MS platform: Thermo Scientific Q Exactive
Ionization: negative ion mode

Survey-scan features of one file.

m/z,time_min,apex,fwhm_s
197.808,6.99,1.1e6,2
500.278,6.99,9.8e5,4
602.302,6.99,9.8e5,4
162.839,7.00,6.1e6,2
160.842,7.00,5.9e6,2
164.836,7.00,2.0e6,2
530.280,7.00,1.8e6,5
436.488,7.06,1.2e6,31
464.986,7.06,2.3e6,33
461.991,7.06,1.4e6,36
301.983,7.07,4.3e6,46
460.992,7.07,1.9e6,39
408.987,7.07,1.5e6,14
489.491,7.07,1.4e6,27
435.489,7.07,1.2e6,17
497.659,7.07,9.9e5,19
491.488,7.07,9.8e5,15
462.989,7.08,3.4e6,48
358.980,7.08,1.4e6,39
381.487,7.08,1.2e6,32
355.984,7.08,3.3e6,45
331.480,7.08,1.8e6,47
515.992,7.08,1.5e6,17
357.981,7.09,2.0e6,46
125.946,7.09,4.1e6,33
409.986,7.09,2.7e6,33
383.484,7.11,1.6e6,33
498.990,7.11,1.3e6,14
410.984,7.11,1.3e6,29
382.486,7.11,1.6e6,36
498.325,7.11,1.2e6,13
329.483,7.12,3.7e6,53
327.486,7.12,1.7e6,43
195.976,7.12,1.5e7,57
250.976,7.12,2.6e6,38
106.923,7.12,2.3e6,35
407.989,7.12,1.9e6,23
197.973,7.13,7.5e6,57
248.979,7.13,3.8e6,43
354.986,7.13,3.5e6,36
328.484,7.13,3.4e6,39
299.985,7.13,2.0e6,41
463.988,7.13,1.5e6,16
91.967,7.13,1.4e6,27
490.489,7.13,1.2e6,28
384.483,7.13,1.1e6,28
499.656,7.13,1.1e6,14
488.492,7.13,1.1e6,32
70.946,7.14,1.9e7,29
140.976,7.14,1.9e7,49
142.973,7.14,1.8e7,49
72.943,7.14,1.5e7,27
87.973,7.14,1.2e7,35
193.979,7.14,1.2e7,64
89.970,7.14,7.8e6,37
144.970,7.14,6.0e6,49
123.949,7.14,4.0e6,37
74.940,7.14,3.0e6,26
330.481,7.14,3.0e6,57
108.920,7.14,2.3e6,34
199.970,7.14,1.7e6,44
517.989,7.14,1.4e6,15
356.983,7.14,3.8e6,39
303.980,7.14,3.5e6,49
127.943,7.14,1.5e6,23
353.987,7.14,1.2e6,51
246.982,7.15,2.3e6,43
411.983,7.16,1.4e6,23
437.486,7.16,1.0e6,15
305.977,7.17,1.4e6,34
101.024,7.24,1.7e6,9
92.928,7.28,3.3e6,25
94.925,7.29,2.3e6,25
73.029,7.31,1.6e6,97
302.066,7.33,3.3e6,13
190.037,7.33,1.1e6,11
279.039,7.34,5.9e6,9
160.842,7.34,3.4e6,12
182.930,7.34,3.3e6,5
164.836,7.34,1.1e6,15
213.017,7.34,4.6e6,9
122.976,7.34,1.1e6,8
142.998,7.34,1.1e6,11
209.949,7.35,8.4e6,6
96.970,7.35,4.4e6,17
226.996,7.35,4.1e6,10
98.967,7.35,1.7e6,16
228.993,7.35,1.4e6,10
136.891,7.35,1.0e6,15
134.895,7.36,3.1e6,16
306.058,7.37,2.1e6,12
243.062,7.40,1.6e6,14
144.012,7.41,1.8e6,17
100.023,7.44,2.0e6,17
813.341,7.45,1.1e6,8
132.012,7.45,1.2e6,20
101.061,7.45,9.6e5,206
197.808,7.47,4.9e6,14
195.811,7.47,3.8e6,14
106.041,7.47,1.1e6,3
326.110,7.49,2.7e6,16
329.085,7.49,1.1e6,16
119.017,7.54,1.0e6,82
89.024,7.71,7.1e6,31
103.040,7.76,5.2e6,23
157.036,7.76,2.6e6,15
189.040,7.77,9.6e5,23
218.103,8.16,8.7e6,16
281.099,8.19,1.8e6,15
203.082,8.65,5.7e6,19
582.199,8.67,1.8e6,13
164.072,8.71,3.5e7,29
147.045,8.72,9.4e5,14
121.029,8.73,2.4e6,588
156.991,8.78,1.2e6,187
128.035,8.89,8.4e6,9
337.044,8.90,4.3e6,8
360.071,8.90,1.3e6,8
237.091,8.91,4.2e6,8
187.072,8.91,2.1e6,8
134.895,8.98,1.4e6,10
106.041,9.03,1.1e6,10
130.134,9.07,9.7e5,7
130.039,9.12,1.1e6,3
130.041,9.13,9.6e5,3
119.017,9.15,1.3e6,69
130.135,9.15,1.1e6,10
131.091,9.17,8.2e6,51
212.090,9.17,1.5e6,51
130.087,9.20,1.2e8,51
106.041,9.20,1.2e6,1
112.986,9.22,1.3e6,561
105.989,9.81,5.0e6,547
146.966,9.87,5.8e6,152
128.035,9.94,1.4e6,24
148.044,10.02,5.3e6,30
176.093,10.27,6.6e6,24
201.025,10.29,4.2e6,44
141.017,10.31,2.3e7,185
217.003,10.36,1.4e6,41
128.035,10.43,2.7e6,7
337.044,10.44,2.6e6,6
99.006,10.47,1.3e6,19
237.091,10.47,4.6e6,7
187.072,10.49,2.7e6,5
305.045,10.49,1.0e7,6
216.099,10.49,1.2e6,5
306.048,10.51,1.1e6,6
106.041,10.51,1.0e6,7
181.070,10.57,1.0e6,26
119.017,10.59,1.1e6,23
165.019,10.63,2.2e6,6
123.963,10.63,1.1e6,3
304.061,10.64,1.3e6,6
265.083,10.66,2.2e6,5
159.030,10.66,1.5e6,6
180.066,10.68,1.0e7,25
499.051,10.69,1.6e6,5
124.007,10.69,2.8e8,7
125.007,10.69,2.3e6,7
206.010,10.69,1.5e6,9
251.017,10.69,1.4e6,6
79.957,10.70,3.5e6,7
249.022,10.71,1.6e7,6
271.004,10.71,2.9e6,10
124.052,10.72,2.1e6,6
125.004,10.72,1.0e6,8
362.102,10.73,9.6e5,7
224.023,10.73,1.5e6,7
123.963,10.74,1.9e6,3
123.964,10.77,1.0e6,2
124.052,10.77,9.6e5,2
119.976,10.79,2.4e6,23
116.072,10.99,7.0e7,23
101.024,10.99,2.4e6,19
145.014,11.01,1.2e7,17
119.017,11.01,1.5e6,60
245.043,11.09,7.8e6,10
146.966,11.17,4.1e6,39
138.020,11.25,1.5e6,16
182.009,11.26,2.1e6,12
94.030,11.26,1.2e6,12
115.004,11.31,5.8e6,16
242.051,11.62,2.0e7,37
195.051,11.64,5.3e6,25
119.017,11.64,1.0e6,6
240.080,11.66,3.9e6,24
243.055,11.67,1.3e6,38
367.105,11.67,1.2e6,32
89.024,11.69,1.2e7,28
106.041,11.69,1.1e6,1
179.056,11.70,6.6e7,25
239.077,11.70,4.2e7,24
359.119,11.70,9.4e6,20
215.033,11.70,1.3e7,29
113.024,11.70,7.8e6,26
101.024,11.70,4.6e6,28
143.035,11.70,3.7e6,26
149.045,11.70,1.2e6,25
119.035,11.71,1.2e7,54
